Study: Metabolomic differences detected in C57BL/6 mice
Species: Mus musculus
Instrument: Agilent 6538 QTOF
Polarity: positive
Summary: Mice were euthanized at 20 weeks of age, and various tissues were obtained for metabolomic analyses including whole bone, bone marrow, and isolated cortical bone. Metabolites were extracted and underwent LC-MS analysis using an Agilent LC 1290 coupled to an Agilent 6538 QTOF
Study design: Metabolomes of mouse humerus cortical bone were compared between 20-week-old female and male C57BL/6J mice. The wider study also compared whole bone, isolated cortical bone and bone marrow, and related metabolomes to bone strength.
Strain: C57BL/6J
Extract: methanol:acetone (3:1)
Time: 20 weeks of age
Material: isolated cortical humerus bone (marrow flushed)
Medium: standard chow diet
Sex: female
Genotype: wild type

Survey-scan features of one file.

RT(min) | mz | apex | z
4.84 | 165.050 | 5.0e4 | -
4.84 | 728.547 | 3.5e4 | 1
4.84 | 119.048 | 3.0e4 | -
4.84 | 166.083 | 2.9e4 | -
4.84 | 754.561 | 2.5e4 | 1
4.84 | 182.080 | 2.2e4 | 1
4.84 | 107.045 | 2.2e4 | -
4.84 | 118.082 | 1.9e4 | -
4.84 | 147.041 | 1.8e4 | -
4.84 | 208.112 | 1.7e4 | 1
4.84 | 741.511 | 1.7e4 | -
4.84 | 762.492 | 1.5e4 | 1
4.87 | 702.536 | 4.5e4 | 1
4.87 | 726.530 | 2.9e4 | 1
4.87 | 700.519 | 2.9e4 | 1
4.87 | 376.187 | 2.2e4 | 1
4.87 | 387.277 | 2.1e4 | 1
4.87 | 133.028 | 1.6e4 | -
4.87 | 771.565 | 1.2e4 | -
4.87 | 812.503 | 1.1e4 | -
4.89 | 406.214 | 3.7e4 | 2
4.89 | 172.130 | 2.9e4 | -
4.89 | 789.433 | 2.6e4 | -
4.89 | 742.525 | 2.5e4 | 1
4.89 | 414.202 | 2.4e4 | 1
4.89 | 805.411 | 2.2e4 | -
4.89 | 767.532 | 1.8e4 | -
4.89 | 782.500 | 1.2e4 | 1
4.89 | 704.409 | 1.2e4 | 2
4.91 | 744.545 | 1.0e5 | 1
4.91 | 100.109 | 8.5e4 | 1
4.91 | 746.558 | 4.5e4 | 1
4.91 | 716.515 | 4.0e4 | 1
4.91 | 730.566 | 2.3e4 | 1
4.91 | 288.209 | 1.7e4 | 1
4.91 | 738.493 | 1.3e4 | 1
4.93 | 365.293 | 8.5e4 | 1
4.93 | 718.528 | 4.8e4 | 1
4.96 | 704.547 | 2.5e4 | 1
4.96 | 174.143 | 1.7e4 | -
4.96 | 169.983 | 1.3e4 | -
4.96 | 485.351 | 1.2e4 | 1
4.98 | 229.149 | 6.0e4 | -
4.98 | 130.048 | 2.2e4 | -
4.98 | 192.020 | 1.8e4 | 1
4.98 | 229.976 | 1.4e4 | -
4.98 | 220.090 | 1.4e4 | -
4.98 | 148.059 | 1.3e4 | -
4.98 | 192.155 | 1.2e4 | -
4.98 | 692.516 | 1.1e4 | 1
5.00 | 214.003 | 2.6e4 | 1
5.00 | 137.106 | 1.2e4 | -
5.03 | 136.110 | 2.4e4 | -
5.05 | 274.196 | 1.1e4 | 1
5.07 | 124.086 | 1.4e6 | 1
5.07 | 138.101 | 1.1e5 | 1
5.07 | 357.209 | 2.6e4 | 1
5.07 | 152.115 | 1.3e4 | 1
5.07 | 179.997 | 1.3e4 | -
5.14 | 428.227 | 4.5e4 | 2
5.14 | 833.464 | 2.4e4 | -
5.14 | 849.435 | 1.1e4 | 1
5.14 | 436.209 | 1.1e4 | 2
5.18 | 858.509 | 1.9e4 | 1
5.18 | 150.012 | 1.3e4 | -
5.21 | 836.529 | 8.0e4 | 1
5.21 | 858.520 | 2.1e4 | 1
5.25 | 116.069 | 1.1e5 | 1
5.27 | 812.533 | 3.0e4 | 1
5.27 | 160.031 | 3.0e4 | 1
5.27 | 834.519 | 1.1e4 | 1
5.27 | 840.558 | 1.1e4 | 1
5.32 | 814.546 | 1.6e4 | 1
5.34 | 194.112 | 3.7e4 | 1
5.37 | 450.237 | 4.4e4 | 2
5.37 | 788.534 | 2.7e4 | 1
5.37 | 877.485 | 1.5e4 | 1
5.37 | 458.228 | 1.3e4 | 2
5.41 | 790.547 | 3.1e4 | 1
5.41 | 566.342 | 1.4e4 | 1
5.46 | 158.114 | 2.8e4 | 1
5.48 | 191.038 | 4.5e4 | 1
5.50 | 130.048 | 3.2e4 | 1
5.50 | 207.010 | 1.3e4 | -
5.52 | 156.039 | 1.8e4 | -
5.55 | 144.099 | 4.4e4 | 1
5.57 | 466.326 | 4.9e4 | 1
5.57 | 464.308 | 2.1e4 | 1
5.59 | 438.289 | 7.0e4 | 1
5.59 | 460.270 | 1.4e4 | 1
5.59 | 530.319 | 1.1e4 | 1
5.62 | 472.247 | 4.2e4 | 2
5.62 | 570.247 | 1.7e4 | 1
5.62 | 385.267 | 1.6e4 | 1
5.64 | 526.282 | 2.6e5 | 1
5.64 | 502.284 | 5.6e4 | 1
5.64 | 140.066 | 4.3e4 | -
5.64 | 548.264 | 4.3e4 | -
5.64 | 528.302 | 2.8e4 | 1
5.64 | 257.141 | 2.2e4 | 1
5.64 | 549.274 | 1.4e4 | 1
5.64 | 524.265 | 1.3e4 | 1
5.66 | 118.082 | 6.3e5 | 1
5.68 | 480.300 | 3.7e4 | 1
5.68 | 341.299 | 1.1e4 | 1
5.71 | 504.297 | 4.4e4 | 1
5.73 | 482.314 | 2.1e5 | 1
5.73 | 454.290 | 5.2e4 | 1
5.73 | 478.290 | 2.2e4 | -
5.75 | 933.530 | 1.8e4 | 1
5.75 | 651.526 | 1.5e4 | 1
5.77 | 627.526 | 6.4e4 | 1
5.77 | 909.534 | 5.7e4 | 1
5.77 | 454.283 | 5.7e4 | 1
5.77 | 931.517 | 1.6e4 | 1
5.77 | 476.269 | 1.4e4 | 1
5.80 | 887.557 | 2.0e4 | 1
5.84 | 494.264 | 4.0e4 | 2
5.89 | 878.557 | 5.8e4 | 1
5.89 | 192.097 | 3.8e4 | 1
5.91 | 451.160 | 3.4e4 | 1
5.91 | 473.140 | 2.6e4 | 1
5.93 | 854.559 | 5.0e4 | 1
5.96 | 790.566 | 7.5e4 | 1
5.98 | 834.589 | 1.1e6 | 1
5.98 | 830.555 | 2.8e5 | 1
5.98 | 832.571 | 2.4e5 | 1
5.98 | 856.574 | 1.7e5 | 1
5.98 | 852.538 | 3.8e4 | 1
5.98 | 872.547 | 2.2e4 | 1
5.98 | 506.353 | 2.1e4 | 1
5.98 | 766.569 | 1.7e4 | 1
5.98 | 914.529 | 1.2e4 | 1
5.98 | 842.571 | 1.1e4 | -
6.00 | 810.591 | 5.8e5 | 1
6.00 | 844.515 | 4.0e4 | 1
6.00 | 820.573 | 3.5e4 | 1
6.00 | 818.591 | 2.3e4 | 1
6.00 | 848.545 | 1.7e4 | 1
6.00 | 839.622 | 1.3e4 | -
6.00 | 835.021 | 1.3e4 | -
6.00 | 385.165 | 1.2e4 | -
6.02 | 806.556 | 2.2e6 | 1
6.02 | 828.542 | 3.7e5 | 1
6.02 | 796.611 | 6.1e4 | 1
6.02 | 794.591 | 5.9e4 | 1
6.02 | 793.581 | 2.6e4 | -
6.02 | 886.502 | 1.4e4 | 1
6.02 | 431.746 | 1.2e4 | 2
6.05 | 782.559 | 9.2e5 | 1
6.05 | 804.542 | 1.8e5 | 1
6.07 | 784.574 | 3.3e5 | 1
6.07 | 768.583 | 1.2e5 | 1
6.07 | 814.616 | 4.4e4 | -
6.07 | 516.277 | 3.1e4 | 2
6.07 | 778.526 | 2.3e4 | 1
6.09 | 786.592 | 8.0e5 | 1
6.09 | 788.602 | 4.1e5 | 1
6.11 | 760.572 | 1.9e6 | 1
6.11 | 758.560 | 1.2e6 | 1
6.11 | 780.546 | 2.3e5 | 1
6.11 | 772.609 | 9.5e4 | 1
6.11 | 774.621 | 4.5e4 | -
6.11 | 771.604 | 2.8e4 | -
6.11 | 783.055 | 1.1e4 | -
6.11 | 788.036 | 1.1e4 | -
6.11 | 504.336 | 1.1e4 | 1
6.11 | 840.514 | 1.1e4 | -
6.14 | 766.560 | 3.9e4 | 1
6.14 | 798.536 | 3.5e4 | -
6.16 | 746.596 | 3.8e5 | 1
6.16 | 732.542 | 2.4e5 | 1
6.16 | 744.582 | 2.1e5 | 1
6.16 | 718.565 | 5.3e4 | 1
6.16 | 754.523 | 5.1e4 | 1
6.16 | 730.529 | 2.5e4 | 1
6.18 | 734.557 | 2.4e6 | 1
6.18 | 756.540 | 4.7e5 | 1
6.18 | 478.320 | 7.2e4 | 1
6.18 | 1468.113 | 1.5e4 | 1
6.18 | 736.680 | 1.5e4 | -
6.18 | 757.047 | 1.4e4 | -
6.18 | 394.745 | 1.2e4 | -
6.21 | 720.580 | 6.6e5 | 1
6.21 | 706.534 | 2.8e5 | 1
6.21 | 742.562 | 1.1e5 | 1
6.21 | 728.509 | 5.4e4 | 1
6.21 | 395.215 | 1.4e4 | -
6.23 | 692.552 | 5.2e4 | 1
6.27 | 174.143 | 1.3e4 | -
6.30 | 538.293 | 3.5e4 | 2
6.30 | 113.068 | 1.6e4 | -
6.30 | 159.073 | 1.5e4 | -
6.32 | 853.574 | 4.2e4 | 1
6.32 | 427.292 | 3.3e4 | -
6.32 | 428.292 | 1.6e4 | 2
6.32 | 875.553 | 1.6e4 | 1
6.32 | 427.788 | 1.6e4 | 1
6.34 | 526.306 | 1.1e4 | -
6.36 | 124.963 | 2.2e4 | -
6.46 | 133.928 | 1.6e4 | -
6.50 | 186.100 | 1.3e4 | -
6.50 | 230.092 | 1.3e4 | -
6.52 | 560.300 | 3.0e4 | 2
6.55 | 399.339 | 2.0e4 | -
6.57 | 813.673 | 5.4e5 | 1
6.57 | 815.688 | 2.3e5 | 1
6.57 | 835.654 | 1.3e5 | 1
6.57 | 434.301 | 4.5e4 | 2
6.57 | 435.302 | 4.2e4 | 2
6.57 | 398.332 | 3.1e4 | -
6.57 | 398.839 | 1.9e4 | -
6.57 | 399.346 | 1.7e4 | 2
6.57 | 851.628 | 1.3e4 | 1
6.59 | 811.661 | 3.4e5 | 1
6.59 | 787.655 | 1.9e5 | 1
6.59 | 833.645 | 8.0e4 | -
6.59 | 809.641 | 5.8e4 | 1
6.59 | 801.674 | 4.3e4 | 1
6.59 | 785.646 | 2.7e4 | 1
6.59 | 433.294 | 2.5e4 | 2
6.59 | 799.657 | 1.5e4 | 1
6.59 | 126.961 | 1.2e4 | -
6.59 | 823.654 | 1.1e4 | 1
6.61 | 385.328 | 1.9e4 | 2
6.64 | 705.582 | 1.3e5 | -
6.64 | 759.633 | 1.0e5 | 1
6.64 | 707.588 | 1.5e4 | -
6.64 | 728.565 | 1.2e4 | -
6.66 | 729.579 | 1.8e4 | -
6.66 | 393.261 | 1.7e4 | 2
6.66 | 394.261 | 1.7e4 | -
6.68 | 731.601 | 4.0e5 | 1
6.68 | 366.137 | 8.9e4 | 1
6.68 | 753.577 | 7.9e4 | 1
6.68 | 357.294 | 3.3e4 | 1
6.68 | 344.158 | 3.1e4 | -
6.68 | 357.800 | 1.7e4 | 3
6.68 | 453.838 | 1.2e4 | 2
6.71 | 703.569 | 1.7e6 | 1
6.71 | 725.546 | 3.2e5 | 1
6.71 | 343.281 | 1.1e5 | 2
6.71 | 184.070 | 9.9e4 | 1
6.71 | 380.246 | 5.4e4 | 2
6.71 | 264.262 | 4.9e4 | -
6.71 | 741.520 | 2.7e4 | 1
6.71 | 730.529 | 2.1e4 | 2
6.71 | 701.551 | 2.1e4 | 1
6.71 | 400.758 | 2.0e4 | 2
6.71 | 717.586 | 2.0e4 | 1
6.71 | 502.494 | 1.6e4 | 1
6.71 | 363.268 | 1.6e4 | 2
6.71 | 744.545 | 1.2e4 | -
6.73 | 379.243 | 5.3e4 | -
6.73 | 370.241 | 4.7e4 | 2
6.73 | 689.554 | 2.6e4 | -
6.73 | 380.117 | 2.3e4 | -
6.73 | 399.756 | 2.0e4 | -
6.73 | 793.464 | 1.2e4 | 1
6.73 | 608.386 | 1.1e4 | 1
6.75 | 379.751 | 2.3e4 | -
6.75 | 308.096 | 2.0e4 | -
6.75 | 582.319 | 1.9e4 | 2
6.77 | 719.563 | 4.5e4 | -
6.77 | 308.102 | 2.0e4 | 1
6.80 | 580.357 | 1.8e4 | 1
6.80 | 133.924 | 1.3e4 | -
6.84 | 100.953 | 4.0e4 | -
6.84 | 131.927 | 2.3e4 | -
6.89 | 480.338 | 1.9e4 | -
6.91 | 311.628 | 1.4e4 | 2
6.93 | 568.330 | 7.9e5 | 1
6.93 | 590.311 | 2.2e5 | 1
6.93 | 570.346 | 7.4e4 | 1
6.93 | 303.643 | 5.8e4 | 1
6.93 | 606.286 | 2.4e4 | 1
6.93 | 240.095 | 1.8e4 | 1
6.93 | 604.326 | 1.7e4 | 2
6.93 | 1157.635 | 1.3e4 | -
6.93 | 587.306 | 1.2e4 | -
6.93 | 1113.675 | 1.1e4 | -
6.95 | 524.361 | 4.4e5 | 1
6.95 | 544.330 | 1.5e5 | 1
6.95 | 546.344 | 1.4e5 | 1
6.95 | 281.658 | 4.5e4 | 2
6.95 | 566.317 | 3.6e4 | 1
6.95 | 291.644 | 1.5e4 | -
6.95 | 562.318 | 1.3e4 | -
6.95 | 362.109 | 1.1e4 | 1
6.98 | 522.348 | 1.3e5 | 1
6.98 | 280.649 | 1.5e4 | 2
7.00 | 542.319 | 3.8e4 | -
7.00 | 510.352 | 1.3e4 | -
7.02 | 496.331 | 8.4e5 | 1
7.02 | 518.318 | 2.4e5 | 1
7.02 | 104.104 | 1.6e5 | 1
7.02 | 520.331 | 1.4e5 | 1
7.02 | 267.642 | 9.9e4 | 2
7.02 | 312.021 | 3.9e4 | -
7.02 | 148.529 | 2.5e4 | -
7.02 | 534.291 | 2.3e4 | -
7.02 | 515.306 | 2.0e4 | 2
7.02 | 111.513 | 1.8e4 | -
7.02 | 580.281 | 1.7e4 | 1
7.02 | 279.642 | 1.5e4 | -
7.02 | 314.027 | 1.4e4 | -
7.02 | 1013.641 | 1.2e4 | 1
7.05 | 494.319 | 1.9e4 | 1
7.07 | 175.118 | 1.1e4 | -
7.09 | 510.383 | 4.0e4 | 1
7.09 | 274.669 | 1.3e4 | 2
7.11 | 508.366 | 7.0e4 | 1
7.11 | 273.661 | 1.7e4 | 2
7.11 | 530.351 | 1.5e4 | 1
7.11 | 468.303 | 1.2e4 | 1
7.14 | 506.353 | 1.5e4 | 1
7.16 | 482.353 | 1.7e5 | 1
7.16 | 504.336 | 3.6e4 | 1
7.16 | 220.100 | 1.9e4 | -
7.18 | 260.656 | 4.4e4 | 2
7.30 | 175.113 | 1.1e4 | -
7.41 | 188.914 | 2.1e4 | -
7.41 | 230.884 | 1.2e4 | -
7.50 | 101.948 | 6.6e4 | -
7.50 | 214.915 | 1.7e4 | -
7.57 | 156.074 | 1.2e4 | -
7.66 | 110.067 | 5.4e4 | 1
7.73 | 109.073 | 1.5e4 | -
7.77 | 241.125 | 1.1e4 | -
8.02 | 238.997 | 1.1e4 | -
8.45 | 109.940 | 7.6e4 | -
8.50 | 113.961 | 1.2e4 | -
8.68 | 122.961 | 7.7e4 | -
8.70 | 136.927 | 1.3e4 | -
9.11 | 138.097 | 2.1e4 | -
9.25 | 104.104 | 5.9e4 | 1
9.25 | 258.107 | 2.0e4 | 1
9.27 | 118.919 | 1.4e4 | -
9.27 | 280.084 | 1.3e4 | -
9.47 | 138.101 | 2.0e4 | -
10.27 | 100.956 | 1.3e4 | -
10.52 | 100.953 | 1.1e4 | -
12.63 | 138.101 | 1.1e4 | 1
17.22 | 113.006 | 1.2e4 | -
17.51 | 106.001 | 7.2e4 | -
17.92 | 194.932 | 1.1e4 | -
18.60 | 131.999 | 2.1e4 | -
18.87 | 109.940 | 1.0e5 | -
19.17 | 104.005 | 3.1e4 | -
19.21 | 122.961 | 9.4e4 | -
19.21 | 112.954 | 1.1e4 | -
19.26 | 113.961 | 1.5e4 | -
22.05 | 107.965 | 4.4e4 | -
22.19 | 124.086 | 1.6e6 | 1
22.19 | 147.087 | 1.2e4 | -
22.21 | 138.101 | 2.0e5 | 1
22.21 | 152.115 | 2.8e4 | 1
22.26 | 166.128 | 2.0e4 | -
22.28 | 217.103 | 1.2e4 | 1
22.28 | 118.120 | 1.1e4 | -
22.32 | 437.190 | 1.0e4 | 1
22.46 | 243.936 | 1.2e4 | -
22.60 | 284.326 | 1.8e4 | -
22.73 | 137.106 | 1.8e4 | -
22.80 | 200.950 | 1.3e4 | -
23.07 | 216.918 | 2.6e4 | -
23.44 | 608.866 | 1.2e4 | -
23.46 | 838.824 | 1.5e4 | 1
23.62 | 702.859 | 1.8e4 | 1
